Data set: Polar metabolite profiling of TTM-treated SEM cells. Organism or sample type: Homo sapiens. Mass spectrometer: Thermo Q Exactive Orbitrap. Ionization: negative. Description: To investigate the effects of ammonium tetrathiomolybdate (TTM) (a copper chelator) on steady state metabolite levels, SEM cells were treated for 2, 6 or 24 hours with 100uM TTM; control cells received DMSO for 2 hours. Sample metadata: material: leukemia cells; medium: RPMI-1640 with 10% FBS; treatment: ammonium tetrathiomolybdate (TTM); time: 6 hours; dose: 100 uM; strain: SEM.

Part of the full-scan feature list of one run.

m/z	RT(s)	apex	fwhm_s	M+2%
459.904	663	4.1e5	10	-
319.043	663	3.7e5	21	-
105.015	663	3.4e5	12	-
436.062	663	3.0e5	9	-
411.078	663	2.4e5	15	-
458.038	663	2.4e5	17	-
132.030	664	5.9e5	14	-
231.062	664	3.8e5	9	-
203.067	664	3.2e5	20	-
156.030	664	3.0e5	23	-
275.051	666	6.9e5	15	-
105.022	666	4.2e5	12	-
437.093	666	3.5e5	81	-
407.094	666	3.4e5	13	-
135.044	666	2.2e5	10	-
396.030	666	2.0e5	14	-
458.999	667	6.4e5	28	-
361.058	667	3.1e5	10	-
271.009	667	3.1e5	10	-
373.041	667	3.0e5	21	-
228.996	668	1.1e6	34	-
248.049	668	3.4e5	13	-
145.050	668	3.2e5	55	-
114.019	668	2.1e5	15	-
262.056	669	3.0e6	14	-
242.030	669	2.9e6	12	-
267.035	669	2.7e6	14	-
437.037	669	2.0e6	15	-
458.902	669	1.6e6	27	-
395.027	669	1.4e6	12	-
260.040	669	1.3e6	12	-
270.025	669	9.8e5	15	-
467.047	669	7.1e5	30	-
460.899	669	6.7e5	19	-
436.040	669	4.2e5	25	-
387.056	669	3.6e5	24	-
137.024	669	3.6e5	39	-
349.077	669	3.5e5	16	-
189.040	669	2.6e5	17	-
444.077	669	2.5e5	35	-
284.040	669	2.4e5	34	-
449.093	669	2.1e5	10	-
363.056	670	2.5e6	12	-
465.032	670	1.4e6	9	-
329.051	670	1.4e6	9	-
261.948	670	1.3e6	13	-
332.062	670	1.2e6	21	-
423.077	670	1.1e6	26	-
395.083	670	9.0e5	23	-
351.056	670	8.5e5	40	-
483.043	670	8.2e5	14	-
241.011	670	6.1e5	10	-
218.030	670	6.0e5	17	-
277.018	670	5.8e5	41	-
222.033	670	4.8e5	19	-
266.051	670	4.3e5	35	-
464.035	670	3.7e5	8	-
381.067	670	3.7e5	38	-
551.067	670	3.4e5	15	-
314.051	670	3.2e5	29	-
521.057	670	3.2e5	29	-
175.036	670	2.9e5	22	-
252.044	670	2.8e5	15	-
313.019	670	2.5e5	15	-
230.030	670	2.4e5	9	-
385.039	670	2.0e5	7	-
299.040	671	7.8e5	23	-
189.004	671	4.4e5	8	-
214.035	671	2.7e5	26	-
169.007	671	2.2e5	10	-
381.047	672	2.4e6	7	-
326.925	672	3.5e5	22	-
239.040	672	3.0e5	15	-
292.038	672	2.6e5	16	-
289.020	672	2.5e5	31	-
118.004	672	2.4e5	19	-
135.072	672	2.2e5	16	-
213.999	672	2.1e5	19	-
303.083	674	1.1e6	12	-
177.040	674	9.2e5	12	-
557.080	674	5.3e5	12	-
101.004	674	3.6e5	6	-
183.029	674	2.5e5	10	-
303.999	675	1.3e6	14	-
366.067	675	8.8e5	24	-
402.010	675	3.5e5	14	-
118.993	676	9.0e5	7	-
446.953	676	6.5e5	13	-
385.098	676	4.6e5	36	-
360.057	676	4.5e5	24	-
375.037	676	4.3e5	33	-
365.993	676	2.7e5	78	-
155.035	676	2.7e5	36	-
118.993	677	1.9e6	9	-
206.030	677	1.9e6	15	-
368.976	677	1.5e6	15	-
304.011	677	5.0e5	12	-
118.985	677	3.1e5	7	-
119.002	678	2.1e6	16	-
134.045	678	1.0e6	13	-
184.985	678	6.3e5	20	-
118.963	678	4.5e5	9	-
350.965	678	2.9e5	8	-
449.036	678	2.5e5	24	-
118.994	679	2.4e6	8	-
192.980	679	1.2e6	12	-
119.004	679	1.0e6	14	-
144.995	679	8.0e5	12	-
74.001	679	4.7e5	13	-
100.008	679	3.7e5	10	-
453.087	679	2.8e5	16	-
162.040	679	2.3e5	26	-
351.037	681	3.5e6	5	-
159.010	681	3.1e6	12	-
262.024	681	3.0e6	9	-
101.005	681	1.5e6	12	-
381.048	681	1.3e6	5	-
334.021	681	1.3e6	13	-
202.004	681	1.1e6	10	-
279.052	681	1.1e6	8	-
321.026	681	1.1e6	5	-
350.041	681	1.1e6	5	-
292.035	681	1.0e6	7	-
365.016	681	1.0e6	24	-
260.986	681	8.9e5	13	-
140.980	681	7.4e5	17	-
239.003	681	7.3e5	19	-
219.031	681	7.2e5	14	-
319.011	681	6.7e5	20	-
158.014	681	6.7e5	12	-
396.970	681	5.5e5	22	-
292.019	681	5.1e5	13	-
307.048	681	4.8e5	6	-
116.035	681	3.6e5	17	-
364.020	681	3.5e5	10	-
383.082	681	3.0e5	26	-
411.077	681	2.4e5	92	-
363.037	681	2.4e5	17	-
200.997	681	2.2e5	27	-
236.970	682	4.1e5	13	-
333.026	682	3.6e5	14	-
364.032	682	3.4e5	15	-
469.063	682	3.1e5	13	-
199.990	682	2.9e5	23	-
188.020	682	2.9e5	23	-
248.973	682	2.7e5	78	-
143.998	682	2.7e5	8	-
270.958	682	2.5e5	7	-
107.999	682	2.5e5	33	-
237.003	682	2.4e5	17	-
404.937	682	2.3e5	6	-
247.026	683	2.5e5	15	-
230.030	683	2.4e5	11	-
295.885	683	2.3e5	9	-
374.072	683	2.2e5	36	-
233.010	684	3.2e6	8	-
116.983	684	1.4e6	18	-
232.014	684	8.3e5	8	-
349.002	684	5.2e5	16	-
119.007	684	4.1e5	13	-
119.034	684	3.5e5	12	-
118.964	684	3.2e5	12	-
138.985	684	2.7e5	30	-
314.947	684	2.6e5	9	-
362.072	684	2.5e5	11	-
110.991	684	2.2e5	9	-
451.072	684	2.1e5	15	-
290.019	685	1.2e6	13	-
300.036	685	9.9e5	18	-
335.072	685	9.0e5	20	-
252.998	685	5.8e5	15	-
258.025	685	4.3e5	33	-
359.073	685	4.2e5	19	-
344.062	685	2.7e5	49	-
286.056	685	2.4e5	33	-
144.030	685	2.2e5	23	-
201.004	686	1.4e6	21	-
288.917	686	4.8e5	44	-
259.022	686	2.9e5	12	-
403.032	686	2.6e5	20	-
300.949	686	2.1e5	8	-
212.020	688	7.0e5	16	-
316.011	688	2.7e5	15	-
356.062	688	2.5e5	13	-
139.023	688	2.0e5	15	-
343.030	689	8.6e5	20	-
292.067	689	5.9e5	15	-
134.047	689	4.8e5	43	-
389.072	689	4.6e5	6	-
417.067	689	4.2e5	33	-
346.049	689	2.7e5	14	-
148.994	689	2.5e5	17	-
127.040	689	2.0e5	15	-
334.046	690	2.4e6	16	-
351.018	690	3.0e5	8	-
261.061	690	2.9e5	50	-
406.030	690	2.6e5	14	-
371.083	690	2.5e5	15	-
361.041	690	2.4e5	36	-
304.067	690	2.4e5	35	-
